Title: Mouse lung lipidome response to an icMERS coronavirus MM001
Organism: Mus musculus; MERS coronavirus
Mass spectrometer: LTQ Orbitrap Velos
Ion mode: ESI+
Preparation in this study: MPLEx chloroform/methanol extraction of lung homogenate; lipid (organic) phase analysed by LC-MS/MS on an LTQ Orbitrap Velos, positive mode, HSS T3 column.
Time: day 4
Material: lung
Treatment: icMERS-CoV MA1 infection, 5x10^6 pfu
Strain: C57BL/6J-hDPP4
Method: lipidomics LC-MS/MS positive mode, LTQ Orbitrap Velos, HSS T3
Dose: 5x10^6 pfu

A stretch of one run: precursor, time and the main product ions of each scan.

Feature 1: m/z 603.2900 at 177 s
[
269.3095=65.9
287.2646=52.2
317.1306=24.4
335.1687=7.6
343.3404=5.0
361.3896=100.0
415.1397=3.9
436.4285=4.0
441.3617=13.4
449.2718=4.8
540.2354=3.4
547.3828=13.1
548.0413=3.6
571.4207=4.8
585.4395=74.5
586.4102=8.2
594.2496=4.9
594.9261=6.4
]

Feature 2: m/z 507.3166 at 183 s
[
133.0859=7.1
175.0499=6.2
231.1125=57.6
248.1392=2.9
258.1234=8.8
259.1074=7.6
276.1340=20.5
277.1171=2.7
304.1280=3.8
314.1862=17.6
332.1965=72.9
342.1811=100.0
360.1914=95.1
361.1749=6.0
416.2533=3.8
426.2382=18.0
444.2490=13.6
462.2571=6.9
]

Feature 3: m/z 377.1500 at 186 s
[
195.1938=3.5
243.1158=70.7
244.1298=4.6
257.2288=4.4
275.2478=2.9
295.2674=2.7
303.2927=3.6
313.2527=3.1
314.2742=3.9
317.1085=3.1
321.2575=2.8
332.3687=2.8
341.1840=7.2
342.3362=3.2
345.1260=6.4
359.2203=100.0
360.1819=10.2
369.3066=6.0
]

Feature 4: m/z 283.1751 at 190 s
[
89.1029=57.8
133.0861=89.7
133.8595=2.2
177.1409=100.0
177.8990=3.3
195.1863=18.1
221.1775=11.3
239.1924=14.7
247.2223=3.6
265.2062=23.6
]

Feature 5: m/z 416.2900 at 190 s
[
90.0630=3.6
131.0703=3.0
133.0859=100.0
134.0892=6.7
167.9934=6.7
177.1119=35.2
221.1380=7.2
239.1491=2.4
265.1646=2.3
283.1748=5.5
327.2009=6.3
371.2278=56.9
416.2867=11.1
]

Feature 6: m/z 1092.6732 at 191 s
[
113.0597=6.9
115.0753=3.5
117.0909=7.8
131.0700=10.1
133.0858=100.0
159.1005=2.0
175.0958=4.2
177.1119=11.8
]

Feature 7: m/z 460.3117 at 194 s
[
133.0298=4.9
177.0976=3.1
371.0689=3.0
415.3382=100.0
416.3323=3.5
426.9177=4.5
428.2697=9.8
435.9501=4.1
437.4370=2.9
442.3288=6.1
443.3533=22.6
451.5113=24.3
452.4105=2.4
]

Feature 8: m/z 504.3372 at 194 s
[
133.1122=6.6
177.1439=6.8
221.1152=3.6
340.1551=7.6
415.0735=4.9
416.3202=3.5
436.9078=3.4
459.3625=100.0
460.3868=6.6
469.3147=6.5
471.0012=12.3
472.2851=4.8
479.9108=7.9
481.2850=9.5
486.2666=9.5
487.3867=47.6
495.5378=36.9
496.4915=3.8
]

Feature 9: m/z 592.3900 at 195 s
[
133.1616=5.4
487.4142=8.3
503.2670=7.1
504.4733=5.4
505.4529=11.4
510.2043=8.2
532.1021=16.5
533.3459=7.8
547.4225=100.0
548.4017=13.3
557.4974=6.9
559.1401=28.2
560.3558=9.7
569.3589=12.1
570.2696=7.4
574.4412=28.9
575.4718=96.0
583.6929=38.6
]

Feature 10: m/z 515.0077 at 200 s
[
104.9923=80.8
186.9950=100.0
268.9977=12.0
]

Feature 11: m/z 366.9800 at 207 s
[
202.9930=4.9
253.2758=2.0
269.0422=6.7
285.0288=100.0
323.2194=2.6
334.3840=2.2
337.2176=2.5
349.3709=7.6
350.2643=3.0
359.2688=8.9
]

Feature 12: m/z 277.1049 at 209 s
[
97.1127=8.0
123.0868=6.0
130.1053=10.2
147.1859=8.9
148.1263=91.9
156.9967=17.3
177.0829=6.3
181.1055=5.9
195.1284=26.5
201.2247=24.8
203.1206=25.3
217.1328=6.6
221.2196=13.7
229.0647=7.5
233.2719=18.0
245.2380=17.0
259.1856=100.0
260.2171=26.8
]

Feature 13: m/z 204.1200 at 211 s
[
85.0719=24.8
126.0705=2.2
145.0948=100.0
146.0083=4.5
176.0996=2.1
186.1012=13.6
187.1268=4.9
]

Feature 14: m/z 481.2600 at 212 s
[
177.1274=12.9
221.2804=13.5
229.7985=22.8
243.2230=12.3
251.8302=34.5
295.8311=13.5
317.7910=17.0
382.8935=16.7
437.2869=22.5
450.1703=14.3
459.0255=83.5
462.7860=13.0
463.4078=27.4
464.3773=14.6
465.4958=14.7
469.4115=21.0
473.3885=100.0
475.2681=52.1
]

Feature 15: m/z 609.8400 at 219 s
[
90.0631=13.5
131.0702=5.3
133.0858=100.0
134.0891=23.1
149.0447=12.4
177.1119=18.9
178.1152=5.2
221.0840=19.7
239.0946=9.2
266.9992=3.1
281.0502=10.3
285.0096=23.8
299.0622=10.7
344.9773=3.3
355.0697=56.8
400.9846=8.0
415.0363=5.1
418.9909=3.1
]

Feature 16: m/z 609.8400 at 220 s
[
355.1417=21.7
591.5436=3.9
592.4720=100.0
593.4092=16.2
601.5079=28.6
]

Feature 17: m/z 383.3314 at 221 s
[
163.2075=18.1
184.0474=16.5
247.2869=38.8
253.2992=8.4
271.2592=10.9
284.2751=13.8
285.2297=8.2
301.0340=11.7
323.3277=7.9
325.3090=9.0
339.2822=14.7
351.2349=10.9
365.3281=100.0
366.2080=42.1
372.1005=23.9
374.2585=36.2
375.0719=43.6
376.9630=10.0
]

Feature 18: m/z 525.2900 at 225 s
[
133.1497=2.9
177.0977=2.8
221.2114=5.3
229.7348=6.6
251.7999=8.0
273.7861=7.9
459.0816=2.9
481.0309=8.8
493.3796=3.0
503.0453=15.5
507.5113=9.0
513.5743=4.3
516.6927=100.0
517.4019=4.4
519.3394=15.6
]

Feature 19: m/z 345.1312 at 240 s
[
99.0569=1.0
106.9479=1.1
133.0854=3.2
134.0889=1.9
143.1752=1.1
181.0841=1.3
183.0628=1.6
197.0573=1.1
199.0370=5.4
213.0520=16.5
213.1091=3.4
271.0938=47.9
271.1505=1.6
283.2519=1.1
315.0800=1.4
328.2017=1.4
334.0363=1.1
345.1304=100.0
]

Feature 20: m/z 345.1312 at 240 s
[
197.1581=2.5
199.0757=6.2
213.1238=17.1
255.2923=2.2
271.1748=100.0
285.2776=4.1
313.2686=3.1
327.2761=13.2
328.3045=79.5
336.7695=6.2
]

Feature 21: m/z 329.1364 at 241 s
[
98.9843=11.4
115.0750=7.4
123.0416=34.2
125.0212=8.4
137.0572=33.4
138.0652=8.3
165.0522=5.0
181.0833=29.2
183.0626=61.6
195.0985=7.6
197.0572=41.0
197.0782=53.3
199.0362=20.0
237.1094=4.7
239.0879=4.4
255.1202=100.0
271.0946=11.5
329.1325=60.1
]

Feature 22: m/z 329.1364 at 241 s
[
123.1407=11.3
136.9753=36.1
138.0940=7.9
154.1859=7.0
181.1463=17.8
183.2160=26.4
195.1210=7.4
197.1322=100.0
198.0504=4.8
199.1585=23.8
211.1946=5.1
237.1831=5.9
253.2490=5.5
255.1676=89.7
271.2298=69.3
284.2926=12.1
297.2418=5.6
311.3204=22.7
]

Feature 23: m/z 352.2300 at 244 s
[
95.1282=3.8
97.1092=7.9
99.0655=6.9
111.1406=7.0
113.0903=30.1
123.0744=11.1
131.0316=7.4
137.0994=3.7
171.1513=4.9
179.1482=3.8
278.2428=11.5
289.1716=54.2
295.2087=5.6
299.2826=4.8
316.2853=5.5
317.3499=6.8
334.3014=100.0
335.3569=12.0
]

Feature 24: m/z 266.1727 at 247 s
[
122.1603=11.0
134.0872=3.3
138.0905=4.6
145.1835=4.8
150.1699=7.1
156.0239=4.8
168.1476=4.7
192.7998=3.9
208.2533=5.6
209.2410=34.1
220.2360=44.3
221.2673=88.7
223.9810=3.9
230.2431=12.7
231.2801=5.6
234.2983=5.2
248.1993=100.0
249.1885=39.5
]

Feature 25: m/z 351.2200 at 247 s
[
132.1482=2.9
161.1527=6.6
187.1727=5.5
201.1800=3.6
205.2159=6.4
219.0957=5.8
293.2229=5.6
297.3184=2.3
315.3022=14.2
333.2975=100.0
]

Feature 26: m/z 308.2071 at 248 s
[
177.1307=5.6
197.0003=4.8
208.1912=11.5
221.0751=12.7
223.2096=10.5
231.1997=5.3
236.1215=8.2
237.2067=10.0
248.2425=7.8
249.2202=12.0
250.2666=9.4
251.2402=24.8
262.2994=11.5
273.2151=8.0
276.3419=12.8
277.2675=4.6
290.3235=93.9
291.2693=100.0
]

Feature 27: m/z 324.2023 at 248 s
[
98.0962=31.2
113.0589=17.9
130.0862=100.0
136.0369=14.0
140.1417=17.6
189.8404=13.6
194.1499=13.4
210.0807=16.9
211.0939=21.4
224.8763=15.6
242.1123=35.5
251.1253=48.0
266.1078=18.3
267.1196=81.2
306.1591=14.0
306.2527=21.0
307.1526=33.9
307.2379=28.5
]

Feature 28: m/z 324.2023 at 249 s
[
130.1205=18.9
224.2245=10.4
237.2052=8.6
239.1316=17.5
240.1529=46.2
242.1562=15.0
248.3130=10.5
251.1640=16.4
253.2320=8.7
264.2336=7.7
265.2184=17.7
266.2177=18.3
267.0610=24.1
279.8472=10.1
292.2661=25.6
293.1855=12.1
306.2049=100.0
307.2537=43.6
]

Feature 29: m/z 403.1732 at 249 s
[
133.0861=0.9
154.0383=2.4
195.0782=1.7
197.0570=4.0
199.0364=10.8
211.0720=2.3
213.0518=2.1
213.1096=2.4
255.1026=1.3
271.0940=41.5
271.1507=4.5
285.1668=1.1
329.1359=14.0
329.1928=2.1
343.2096=2.7
373.1251=2.1
403.1724=100.0
]

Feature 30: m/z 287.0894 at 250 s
[
100.0761=4.0
106.1385=1.8
120.0113=26.0
155.0684=2.2
162.9717=1.7
167.9934=45.1
177.0673=21.8
187.1274=2.0
197.9496=3.1
199.9652=19.5
212.0826=1.8
213.0519=37.4
224.9646=2.0
229.1039=7.9
256.2397=2.0
269.1886=4.3
270.2061=2.5
287.0887=100.0
]

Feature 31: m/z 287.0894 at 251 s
[
141.0110=2.1
155.1554=2.7
184.2200=2.1
185.2000=2.3
199.1363=3.1
200.0338=6.7
213.0919=100.0
229.2431=3.2
241.2547=2.5
242.1563=5.1
251.1700=2.7
255.2684=4.0
269.2045=19.7
270.2597=9.6
]

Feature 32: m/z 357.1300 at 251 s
[
115.1142=4.3
197.0893=7.0
199.0687=6.6
209.1948=2.2
225.0770=22.8
245.2123=3.7
269.1739=8.2
283.1867=28.8
285.1704=3.9
297.2048=4.6
299.3104=4.3
311.3428=3.3
321.3655=7.1
325.1687=3.5
327.1698=2.2
339.3094=42.7
340.3393=8.9
348.8178=100.0
]

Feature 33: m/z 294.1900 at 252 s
[
106.9206=21.4
106.9406=23.2
108.0953=20.6
116.0819=20.3
138.0723=22.4
244.1788=23.0
255.9626=25.8
265.1441=25.5
276.2085=100.0
]

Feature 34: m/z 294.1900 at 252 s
[
113.1377=2.6
123.1373=4.3
181.0508=18.3
198.2428=6.2
209.2058=10.2
220.1173=13.8
231.0587=37.8
235.1522=5.9
236.1880=25.4
237.1429=5.6
248.1554=3.3
249.1401=26.2
251.2674=4.8
258.2927=6.3
264.2024=6.2
266.3030=4.7
276.1982=100.0
277.2641=13.8
]

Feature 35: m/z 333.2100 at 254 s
[
187.2226=4.2
189.2103=5.8
199.1025=3.1
201.1632=10.6
217.1911=6.1
219.1680=8.7
235.1724=2.1
269.2921=5.8
270.2641=2.8
273.1989=2.1
287.3270=3.0
288.2336=2.3
289.2547=2.3
297.2759=18.8
315.2636=100.0
316.3602=5.5
]

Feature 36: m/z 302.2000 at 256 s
[
123.1361=13.5
137.1102=10.8
139.1699=9.1
161.1179=6.3
177.1648=5.9
181.1988=13.8
213.1995=9.4
214.1749=7.0
227.1157=9.9
228.2528=10.6
239.1769=100.0
257.0339=46.0
257.8869=12.6
267.2935=25.7
270.2579=10.6
274.2867=5.4
284.2554=65.6
285.2281=74.1
]

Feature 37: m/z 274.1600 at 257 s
[
239.1496=24.1
257.2218=100.0
]

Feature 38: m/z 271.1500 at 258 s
[
112.9931=21.8
123.0874=11.7
137.0531=15.3
138.0725=8.4
139.0154=23.8
140.0588=7.7
171.1096=14.0
181.0627=9.7
183.1089=14.4
195.1393=7.6
197.0561=59.9
213.0784=13.2
225.1339=14.1
235.2450=21.1
237.2368=15.5
239.1905=9.4
253.1804=100.0
254.1677=10.3
]

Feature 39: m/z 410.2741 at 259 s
[
97.0649=18.0
101.0596=10.6
123.0804=19.1
127.0156=17.7
128.0233=11.4
131.0702=17.4
141.0908=9.5
171.0416=58.8
172.0491=13.1
185.0566=11.7
187.0366=14.7
199.0728=15.5
202.0593=10.1
216.0751=9.5
246.0862=11.1
259.0940=100.0
275.0893=15.4
319.1141=9.7
]

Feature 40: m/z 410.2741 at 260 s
[
97.0998=25.4
99.0612=12.3
123.0941=37.9
156.9843=13.2
215.2306=18.4
246.1550=28.5
259.1647=12.0
260.1819=22.1
295.2898=19.8
304.2679=13.6
313.0266=14.5
329.2540=31.7
334.1802=100.0
347.1448=28.9
365.2930=14.5
378.2839=13.7
392.3706=93.6
393.3499=19.6
]

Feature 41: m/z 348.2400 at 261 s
[
113.0587=22.7
123.1227=8.4
127.1271=8.5
139.0516=10.1
157.1066=10.1
167.0809=20.5
185.1572=17.5
227.1133=7.1
235.1834=6.6
251.3081=17.6
267.2159=14.2
274.2067=14.0
285.2006=100.0
303.3061=10.0
313.2119=7.7
330.2801=74.9
331.2719=12.7
340.2948=21.9
]

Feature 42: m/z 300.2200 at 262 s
[
151.1606=4.5
186.2055=4.7
188.0090=4.2
198.2380=4.2
210.9793=6.1
215.2521=4.8
227.2436=4.5
230.2343=6.2
237.2495=4.6
240.2772=9.1
250.2557=5.0
255.2113=53.8
258.3035=4.6
264.2686=19.2
268.2633=19.3
272.1981=11.3
282.2706=100.0
283.2386=81.4
]

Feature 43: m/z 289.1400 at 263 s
[
166.1731=5.4
171.2117=6.8
189.2024=4.8
199.2126=4.7
211.2408=4.4
215.1595=8.0
225.2499=4.9
229.2698=5.2
230.2775=4.6
233.1532=9.6
244.3001=11.5
245.3079=6.3
253.2770=12.6
254.1964=10.2
257.2269=7.3
261.2831=10.4
271.3184=100.0
272.2514=31.0
]

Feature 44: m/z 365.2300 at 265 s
[
115.1022=3.8
179.1075=10.0
237.2204=4.2
277.1729=4.5
280.2568=3.9
301.3135=4.3
302.2205=4.5
305.2098=5.0
307.2015=14.9
311.2127=6.7
319.3396=4.3
320.3618=7.8
329.3540=18.2
333.2650=6.0
334.3089=6.5
347.2600=100.0
348.3185=11.8
356.7176=4.2
]

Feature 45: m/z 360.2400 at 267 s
[
123.0885=4.4
139.0318=4.3
169.1472=10.2
199.2092=3.4
237.1903=3.8
239.2907=3.5
261.2261=3.7
271.2365=3.6
272.1905=5.8
279.3237=10.8
297.2688=45.5
315.2098=100.0
324.3085=3.8
325.2608=6.9
328.3762=5.2
329.1897=3.5
342.2769=36.5
343.2542=10.3
]

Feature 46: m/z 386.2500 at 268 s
[
130.1634=13.2
183.2327=8.3
253.2413=6.9
254.2308=7.5
255.2251=21.4
283.2351=8.5
305.2832=6.9
312.3886=10.7
315.3708=7.3
317.2516=10.8
323.2917=34.0
326.3565=18.9
341.3233=30.2
350.3818=9.0
351.2672=16.9
368.3934=100.0
369.3238=40.8
377.6676=23.3
]

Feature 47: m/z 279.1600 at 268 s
[
123.1342=6.0
148.9913=17.9
151.1497=3.2
167.1626=4.8
191.1385=4.8
205.0378=100.0
215.1771=3.6
219.1509=12.6
221.1133=28.9
223.0392=3.6
233.1615=7.1
234.1636=3.6
235.1847=3.0
243.1622=10.9
247.2553=4.3
251.1857=3.6
261.1607=74.2
262.1389=6.7
]

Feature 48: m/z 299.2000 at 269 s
[
157.1802=4.1
185.1406=4.6
199.2149=6.0
200.1426=10.5
201.0858=6.2
211.0160=14.7
215.1880=14.1
225.1955=10.8
229.2640=7.8
239.2095=7.8
241.2590=5.8
253.2595=14.3
255.2751=6.7
257.2715=8.8
267.2869=6.6
271.2658=17.5
281.2091=100.0
282.2618=6.0
]

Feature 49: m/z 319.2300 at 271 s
[
121.1013=2.5
131.0853=2.8
135.0805=3.0
135.1165=2.7
137.0596=2.6
149.0959=6.7
165.1270=4.2
171.1166=2.6
191.1424=3.4
203.1428=3.3
217.1581=8.1
255.2107=3.3
259.2053=3.9
265.1952=3.3
273.2209=5.9
283.2054=17.4
301.2161=54.0
319.2263=100.0
]

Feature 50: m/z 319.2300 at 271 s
[
149.0930=2.0
217.1230=3.5
265.2594=3.7
273.3001=4.6
283.2885=18.5
301.3171=100.0
302.2958=3.5
]

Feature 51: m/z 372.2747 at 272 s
[
133.0866=7.5
175.1483=17.3
178.1576=8.6
222.1431=7.3
242.2938=6.1
263.2318=80.2
266.2501=7.4
291.2730=15.2
309.3060=30.0
319.2695=24.8
327.3097=100.0
328.3026=9.6
337.2852=30.0
340.2953=8.4
354.3516=68.3
355.3042=46.1
363.6812=9.6
372.2715=42.8
]

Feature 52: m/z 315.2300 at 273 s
[
112.0389=5.3
115.0559=14.4
138.1008=29.7
155.1502=6.4
168.1103=24.7
169.1269=15.1
170.1496=7.1
183.1322=96.8
185.1606=37.5
188.1155=8.7
201.1956=15.8
255.1127=6.0
257.2072=100.0
269.1827=11.7
270.1377=24.2
279.2433=6.8
297.1986=96.8
298.2401=7.9
]

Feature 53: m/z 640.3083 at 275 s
[
184.0472=39.1
356.2177=8.3
396.3759=7.4
422.3488=8.1
424.3235=15.1
450.2781=28.0
451.2917=18.2
462.3081=8.7
468.2684=10.2
476.3740=8.0
480.2916=100.0
488.2682=21.5
494.3142=23.8
496.3165=11.5
522.3718=8.3
606.5192=8.8
622.4109=94.4
623.4579=10.3
]

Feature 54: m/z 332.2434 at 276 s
[
145.0742=11.9
153.1532=4.5
169.2106=3.3
170.1968=3.0
211.2006=17.0
216.2173=3.3
227.2481=3.4
251.2408=12.5
269.2615=100.0
270.2406=3.2
272.3316=2.8
273.2736=38.1
287.2980=35.0
288.2662=2.9
297.2763=10.6
313.6762=3.7
314.2941=41.4
315.2501=50.0
]

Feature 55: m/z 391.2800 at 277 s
[
71.1035=17.0
113.0682=47.7
148.9844=100.0
166.9302=17.0
247.1394=7.5
251.1068=7.4
261.0122=22.6
263.1687=8.7
279.1410=95.0
303.1494=11.9
328.2356=12.2
333.2550=7.1
355.2994=9.5
359.1859=7.0
362.3231=10.6
373.3061=90.9
374.2627=24.5
382.7558=7.5
]

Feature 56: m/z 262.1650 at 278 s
[
113.0434=10.2
127.0510=10.5
156.0816=27.0
163.1920=5.1
185.1253=10.4
188.1465=7.6
199.1859=8.1
202.1657=17.3
204.2312=13.5
209.1997=10.2
216.2526=9.5
217.2109=10.9
218.1659=5.4
227.1458=70.2
230.2749=8.7
234.2603=11.0
244.1444=73.6
245.1407=100.0
]

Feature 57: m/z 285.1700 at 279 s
[
136.0530=5.8
167.0818=5.3
185.1038=4.8
197.1035=11.6
211.1528=13.9
214.1769=10.5
221.1549=10.1
225.1926=10.5
227.2438=11.6
229.1288=6.3
239.1946=29.9
240.1878=11.0
241.1791=9.1
243.3055=5.8
249.1742=16.6
253.1648=16.4
267.1774=100.0
268.1669=21.6
]

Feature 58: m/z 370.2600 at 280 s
[
161.1172=54.8
210.2610=9.8
219.0990=7.9
227.2054=18.0
281.3412=9.5
296.2206=9.6
307.1785=18.4
310.3375=11.3
317.2572=16.7
322.3173=55.6
324.3683=8.9
325.2472=26.9
334.3115=23.4
335.3069=38.9
338.2470=12.2
352.3217=100.0
353.2377=21.4
362.0723=23.8
]

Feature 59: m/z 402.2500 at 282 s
[
99.0442=8.8
100.1120=100.0
106.8634=8.7
109.1006=10.5
111.0443=11.2
113.0598=14.8
123.0803=17.2
131.0696=18.7
133.0856=30.3
137.0586=9.5
152.8691=8.4
169.0844=16.9
175.0948=13.7
211.1324=16.5
283.8344=10.0
314.1621=12.9
321.1696=12.3
339.1808=12.5
]

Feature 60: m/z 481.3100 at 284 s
[
123.0718=8.4
157.0443=16.4
349.3764=8.7
369.4241=25.1
387.2754=28.6
404.4372=8.8
405.3113=54.0
421.2499=19.9
422.7195=14.3
423.3899=57.4
435.4605=10.5
445.5454=9.8
449.3716=15.1
459.1213=8.6
463.3792=79.4
464.4334=27.8
472.7497=100.0
473.4084=53.1
]

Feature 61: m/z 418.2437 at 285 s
[
111.0441=5.0
123.1200=5.0
155.1566=4.2
169.1006=22.9
171.1468=9.5
183.2195=4.9
227.2650=4.9
319.1315=8.8
330.2521=6.1
337.2665=48.3
355.2624=64.0
373.2038=100.0
382.2705=5.5
383.4037=12.8
386.2479=8.8
400.3152=31.7
401.3731=36.7
409.9747=11.3
]

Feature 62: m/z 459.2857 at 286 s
[
123.0149=100.0
177.1113=5.8
195.1052=5.2
253.0432=5.5
255.2023=6.7
283.1622=5.1
301.2233=14.0
311.1574=6.7
319.2735=15.4
327.2811=10.2
371.2821=19.0
385.2585=17.5
399.2267=11.6
401.3193=8.4
427.2899=6.6
441.3136=33.2
442.2477=12.6
453.3284=5.3
]

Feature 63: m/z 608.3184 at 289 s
[
184.0161=13.5
396.2320=2.4
490.2640=3.2
520.2892=4.3
554.4684=3.2
556.3707=2.0
572.3470=8.1
574.3771=8.6
590.4107=65.9
591.4369=100.0
]

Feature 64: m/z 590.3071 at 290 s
[
184.0302=12.9
449.3161=2.1
531.3870=2.7
554.4033=18.0
572.4078=100.0
573.4871=7.0
581.6463=5.8
]

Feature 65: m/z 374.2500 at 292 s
[
97.0648=46.9
99.0439=27.1
101.0597=44.0
105.0336=100.0
106.0361=65.7
109.1014=40.3
111.0799=37.0
113.0601=50.0
115.0755=35.4
123.0805=80.7
125.0587=27.4
137.0955=34.4
139.0752=31.3
153.0910=37.8
193.1207=26.7
260.1651=29.0
356.1909=34.2
356.2153=28.0
]

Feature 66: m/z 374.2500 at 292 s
[
99.0579=6.1
157.1234=4.6
169.2037=7.4
211.1978=8.3
251.2618=8.4
253.2076=5.6
271.3413=5.9
293.2265=30.4
311.2406=100.0
316.3351=5.3
328.3131=4.4
329.2837=60.4
330.2628=6.3
338.2737=7.5
339.3299=21.7
342.3823=12.0
356.2969=89.0
357.3231=51.6
]

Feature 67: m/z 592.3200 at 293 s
[
184.0576=14.1
258.1188=3.1
415.2517=2.3
434.2764=2.4
451.4388=2.1
487.1211=2.1
538.3990=2.6
547.3932=7.8
556.4564=15.7
574.3986=100.0
575.3951=9.9
576.1848=2.2
583.8317=16.2
584.4813=5.7
592.3164=24.8
]

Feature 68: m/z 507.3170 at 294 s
[
164.0163=2.8
175.0497=3.8
230.1284=2.2
231.1126=58.7
248.1381=3.3
258.1235=8.5
259.1079=8.6
276.1342=22.5
286.1185=3.2
304.1288=2.9
314.1860=17.5
332.1967=77.5
342.1812=100.0
360.1915=92.8
416.2553=3.4
426.2385=18.8
444.2488=14.6
462.2595=8.0
]

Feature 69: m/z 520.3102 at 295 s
[
97.0652=2.2
131.0699=4.5
133.0858=100.0
175.0969=3.1
177.1119=23.6
184.0732=7.7
221.1380=3.4
231.1125=9.2
264.2680=12.7
276.1323=3.2
280.2631=3.7
314.1898=2.2
332.1966=15.2
342.1810=20.0
360.1912=19.6
426.2409=4.7
444.2518=3.5
502.4969=10.8
]

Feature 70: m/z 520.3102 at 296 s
[
462.3455=20.4
502.4886=12.3
503.3968=100.0
]

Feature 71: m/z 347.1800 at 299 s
[
121.0791=6.0
151.0667=6.6
233.2288=6.8
243.2917=5.4
251.2971=5.8
265.2614=5.8
267.2507=6.9
269.1935=10.6
283.2967=7.0
284.2448=8.0
287.2309=6.1
293.2989=18.7
301.2568=9.1
302.3155=10.2
311.2184=23.7
315.3008=10.9
329.2802=100.0
330.2865=8.1
]

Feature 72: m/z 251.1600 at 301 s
[
59.0720=5.6
89.0512=10.0
117.0691=13.4
123.0602=23.7
133.0614=8.9
145.1411=14.9
175.0840=15.7
177.1271=13.1
187.1806=5.1
189.1138=7.9
191.1401=11.4
193.1068=12.8
195.1181=25.0
205.1487=6.1
207.2103=7.0
209.1065=10.8
215.1319=18.0
233.1573=100.0
]

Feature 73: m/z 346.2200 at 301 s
[
155.1013=11.0
171.1089=9.4
173.0891=8.1
183.0891=8.4
209.1469=13.6
225.2143=11.4
227.1386=7.1
247.2350=11.5
265.1885=41.6
272.2831=8.2
283.1827=100.0
286.2123=14.5
293.3194=15.1
301.1268=94.0
311.2435=17.6
314.2932=8.4
328.1894=77.6
329.2755=48.2
]

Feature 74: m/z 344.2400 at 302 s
[
163.1257=2.1
169.1692=4.0
171.1425=3.2
228.2145=2.6
241.1793=2.8
257.2446=14.1
263.1788=4.5
281.1580=32.1
284.2262=2.1
298.2666=2.6
299.2017=100.0
300.0049=2.2
308.2642=2.1
309.1622=3.9
312.2340=2.8
326.2076=22.1
327.1973=88.9
]
